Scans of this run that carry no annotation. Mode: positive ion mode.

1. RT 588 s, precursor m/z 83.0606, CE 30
# Product m/z, Abund
83.061, 1000
56.050, 31

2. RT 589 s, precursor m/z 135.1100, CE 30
# Product m/z, Abund
72.078, 1000
118.083, 307
91.361, 172
78.391, 167
53.442, 155

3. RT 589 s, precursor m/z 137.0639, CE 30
# Product m/z, Abund
75.030, 1000
91.058, 908
127.707, 213
68.244, 203
111.824, 201
119.053, 201
97.756, 194
118.331, 168

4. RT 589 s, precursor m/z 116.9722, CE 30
# Product m/z, Abund
100.112, 1000
72.078, 725
58.065, 392
72.082, 197

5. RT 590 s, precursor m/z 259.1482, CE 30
# Product m/z, Abund
173.305, 1000
62.742, 894
54.702, 812
70.269, 809
94.979, 775

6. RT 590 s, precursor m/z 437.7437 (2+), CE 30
# Product m/z, Abund
127.087, 1000
70.065, 946
155.082, 917
720.403, 497
623.351, 446
244.130, 282
380.228, 260
283.175, 210
360.706, 197
721.404, 174
129.102, 155
126.055, 149
312.179, 89
252.134, 85
526.302, 85
624.349, 65
98.060, 60
477.282, 58

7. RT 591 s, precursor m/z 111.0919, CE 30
# Product m/z, Abund
111.092, 1000
70.065, 208

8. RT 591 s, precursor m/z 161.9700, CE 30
# Product m/z, Abund
116.106, 1000
117.980, 381
115.101, 234
132.966, 221
66.892, 166

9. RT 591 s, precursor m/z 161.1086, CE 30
# Product m/z, Abund
115.103, 1000
161.109, 400
114.097, 318
96.053, 77
144.000, 63

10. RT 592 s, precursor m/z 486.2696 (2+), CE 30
# Product m/z, Abund
155.081, 1000
127.087, 771
70.065, 726
817.457, 413
380.229, 357
409.233, 351
623.348, 342
720.404, 277
283.177, 130
486.269, 125
252.136, 121
818.464, 115
201.393, 109
126.056, 104
129.102, 97
98.061, 90
409.736, 85
205.515, 82

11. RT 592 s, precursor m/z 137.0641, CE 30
# Product m/z, Abund
91.058, 1000
75.030, 1000
113.809, 254
84.703, 251
55.827, 245
88.676, 240
83.708, 239
101.847, 236
65.464, 233

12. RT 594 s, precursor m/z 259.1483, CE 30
# Product m/z, Abund
160.827, 1000
142.182, 980
139.934, 922
130.159, 896

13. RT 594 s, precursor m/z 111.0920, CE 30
# Product m/z, Abund
111.092, 1000
70.065, 220

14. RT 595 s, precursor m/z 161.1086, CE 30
# Product m/z, Abund
115.103, 1000
161.109, 408
114.097, 318
96.053, 68
144.000, 48

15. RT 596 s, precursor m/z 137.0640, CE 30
# Product m/z, Abund
75.030, 1000
91.058, 545
63.685, 285
51.646, 256
76.665, 238
55.757, 236

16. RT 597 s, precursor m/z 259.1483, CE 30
# Product m/z, Abund
50.599, 1000
65.781, 917
56.129, 843

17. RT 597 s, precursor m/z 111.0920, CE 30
# Product m/z, Abund
111.092, 1000
70.065, 204

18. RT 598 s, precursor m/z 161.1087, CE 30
# Product m/z, Abund
115.103, 1000
161.109, 435
114.097, 331
96.053, 89
144.000, 55

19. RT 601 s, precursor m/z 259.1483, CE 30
# Product m/z, Abund
137.186, 1000
61.324, 915
61.855, 908

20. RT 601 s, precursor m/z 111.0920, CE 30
# Product m/z, Abund
111.092, 1000
70.065, 226

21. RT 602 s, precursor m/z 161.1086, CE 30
# Product m/z, Abund
115.103, 1000
161.109, 395
114.097, 319
96.053, 115
144.000, 91

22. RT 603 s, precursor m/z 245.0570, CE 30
# Product m/z, Abund
153.997, 1000
122.024, 760
245.057, 501
74.024, 262
126.052, 161
125.047, 140
156.012, 75
124.040, 55
205.776, 35
76.019, 32

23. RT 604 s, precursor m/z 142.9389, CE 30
# Product m/z, Abund
95.049, 1000
100.112, 618
72.081, 482
53.039, 286
105.044, 268

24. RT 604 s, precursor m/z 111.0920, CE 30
# Product m/z, Abund
111.092, 1000
70.065, 217

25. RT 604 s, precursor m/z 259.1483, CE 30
# Product m/z, Abund
84.081, 1000
235.915, 978
64.293, 916
218.064, 846
120.281, 771
53.441, 732

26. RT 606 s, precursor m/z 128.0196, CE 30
# Product m/z, Abund
93.187, 1000
57.202, 853
60.221, 811
98.114, 766

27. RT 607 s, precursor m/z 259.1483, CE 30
# Product m/z, Abund
253.933, 1000
103.878, 905
156.262, 715

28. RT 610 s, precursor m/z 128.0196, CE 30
# Product m/z, Abund
118.035, 1000
65.918, 726
70.923, 688

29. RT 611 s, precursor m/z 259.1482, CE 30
# Product m/z, Abund
256.024, 1000
86.038, 984
151.837, 984
60.989, 889

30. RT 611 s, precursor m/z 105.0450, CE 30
# Product m/z, Abund
78.078, 1000
103.086, 1000
62.890, 994
59.988, 983
55.906, 891
54.919, 873
54.014, 832
50.903, 820

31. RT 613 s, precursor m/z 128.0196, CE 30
# Product m/z, Abund
115.489, 1000
70.343, 807
68.730, 740
82.949, 738
58.617, 729
59.105, 684

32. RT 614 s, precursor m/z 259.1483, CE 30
# Product m/z, Abund
201.473, 1000
103.309, 927
158.031, 818
80.762, 808
97.457, 784
55.096, 708
160.854, 692

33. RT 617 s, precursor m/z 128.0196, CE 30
# Product m/z, Abund
81.256, 1000
71.523, 733
56.072, 714
90.510, 646
94.878, 632

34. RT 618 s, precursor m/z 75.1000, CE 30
# Product m/z, Abund
75.100, 1000

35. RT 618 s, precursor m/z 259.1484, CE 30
# Product m/z, Abund
215.901, 1000
253.879, 971
105.866, 879
100.943, 868

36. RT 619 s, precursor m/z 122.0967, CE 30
# Product m/z, Abund
122.097, 1000
79.054, 9

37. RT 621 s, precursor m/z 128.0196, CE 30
# Product m/z, Abund
58.495, 1000
67.840, 920

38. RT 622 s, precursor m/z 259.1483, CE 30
# Product m/z, Abund
70.699, 1000
90.255, 913
215.902, 829

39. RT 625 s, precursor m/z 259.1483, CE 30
# Product m/z, Abund
65.763, 1000
51.404, 833
124.038, 711
69.748, 703

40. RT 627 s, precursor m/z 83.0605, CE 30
# Product m/z, Abund
83.061, 1000
56.050, 14

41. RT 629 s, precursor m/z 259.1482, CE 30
# Product m/z, Abund
209.287, 1000
51.992, 915
105.226, 820
58.780, 740
61.822, 692

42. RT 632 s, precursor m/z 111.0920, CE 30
# Product m/z, Abund
111.092, 1000
70.065, 210

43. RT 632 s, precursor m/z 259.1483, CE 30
# Product m/z, Abund
200.656, 1000
72.214, 813
73.143, 681
128.808, 674
67.779, 629
138.495, 627
71.487, 617
176.665, 614
183.400, 604

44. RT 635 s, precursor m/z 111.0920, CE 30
# Product m/z, Abund
111.092, 1000
70.065, 205

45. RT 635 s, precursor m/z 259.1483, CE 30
# Product m/z, Abund
200.667, 1000
61.738, 511
201.129, 504
121.133, 502
174.265, 496
65.140, 486
110.992, 464
58.779, 437
129.541, 436

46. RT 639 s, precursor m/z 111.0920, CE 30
# Product m/z, Abund
111.092, 1000
70.065, 217

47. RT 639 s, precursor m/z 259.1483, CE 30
# Product m/z, Abund
197.891, 1000
77.904, 802
101.053, 728
65.028, 696
185.108, 689
103.996, 673

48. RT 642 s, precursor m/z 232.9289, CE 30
# Product m/z, Abund
160.023, 1000
142.996, 798
216.087, 766
212.922, 688
84.960, 685
194.911, 283
178.939, 155

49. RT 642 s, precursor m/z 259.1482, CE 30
# Product m/z, Abund
253.880, 1000
215.901, 657
72.079, 460
202.885, 419

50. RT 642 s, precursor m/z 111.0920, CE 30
# Product m/z, Abund
111.092, 1000
70.065, 211

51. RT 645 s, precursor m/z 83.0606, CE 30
# Product m/z, Abund
83.061, 1000
56.050, 16

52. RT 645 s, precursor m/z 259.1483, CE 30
# Product m/z, Abund
253.881, 1000
240.865, 562
80.013, 485
54.964, 471
73.064, 470

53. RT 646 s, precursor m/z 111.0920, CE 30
# Product m/z, Abund
111.092, 1000
70.065, 221

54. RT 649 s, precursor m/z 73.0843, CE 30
# Product m/z, Abund
73.084, 1000

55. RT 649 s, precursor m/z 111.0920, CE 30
# Product m/z, Abund
111.092, 1000
70.065, 223

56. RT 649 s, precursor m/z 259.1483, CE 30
# Product m/z, Abund
253.879, 1000
215.901, 408
197.891, 380
134.987, 248
118.929, 242
219.143, 233
144.037, 225

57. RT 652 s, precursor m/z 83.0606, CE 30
# Product m/z, Abund
83.061, 1000
56.050, 15

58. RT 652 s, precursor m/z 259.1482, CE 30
# Product m/z, Abund
253.881, 1000
197.891, 663
145.244, 535
131.224, 502
53.279, 498
143.750, 484
124.594, 478
64.272, 474

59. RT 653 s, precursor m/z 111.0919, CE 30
# Product m/z, Abund
111.092, 1000
70.065, 198

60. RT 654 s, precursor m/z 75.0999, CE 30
# Product m/z, Abund
75.100, 1000

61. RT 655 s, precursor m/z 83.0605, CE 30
# Product m/z, Abund
83.061, 1000
56.050, 14

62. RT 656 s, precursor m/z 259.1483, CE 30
# Product m/z, Abund
215.902, 1000
253.880, 388
197.891, 342
62.013, 292
205.216, 288
213.886, 264
110.959, 246

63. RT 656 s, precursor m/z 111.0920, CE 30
# Product m/z, Abund
111.092, 1000
70.065, 218

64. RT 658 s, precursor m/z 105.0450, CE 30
# Product m/z, Abund
51.344, 1000
53.559, 921

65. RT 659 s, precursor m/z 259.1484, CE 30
# Product m/z, Abund
253.882, 1000
215.901, 523
197.891, 394
102.628, 326
82.581, 277
162.558, 256
93.625, 239

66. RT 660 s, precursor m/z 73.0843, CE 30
# Product m/z, Abund
73.084, 1000
58.545, 24

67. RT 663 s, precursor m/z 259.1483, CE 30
# Product m/z, Abund
253.881, 1000
215.903, 440
197.892, 374
212.387, 224
190.295, 217
58.161, 212
94.603, 182

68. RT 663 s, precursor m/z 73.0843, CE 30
# Product m/z, Abund
73.084, 1000

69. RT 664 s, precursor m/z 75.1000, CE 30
# Product m/z, Abund
75.100, 1000

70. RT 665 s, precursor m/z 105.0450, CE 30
# Product m/z, Abund
72.381, 1000
54.986, 989
77.305, 945
57.641, 871

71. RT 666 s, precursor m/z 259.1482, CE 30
# Product m/z, Abund
253.880, 1000
215.903, 427
197.890, 364
202.874, 292
135.019, 269
103.105, 260
223.102, 259
241.882, 257
105.079, 245

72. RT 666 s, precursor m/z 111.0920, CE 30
# Product m/z, Abund
111.092, 1000
70.065, 216

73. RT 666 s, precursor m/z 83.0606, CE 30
# Product m/z, Abund
83.061, 1000
55.055, 13

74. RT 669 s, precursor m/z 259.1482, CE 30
# Product m/z, Abund
215.902, 1000
253.881, 565
197.892, 553
78.958, 247
61.990, 241

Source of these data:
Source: Homo sapiens
Mass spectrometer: Thermo Q Exactive Plus Orbitrap
Method: HILIC, positive mode
Material: jejunum lumen supernatant
Time: time point 1
This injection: factor: Time point 1
Dataset: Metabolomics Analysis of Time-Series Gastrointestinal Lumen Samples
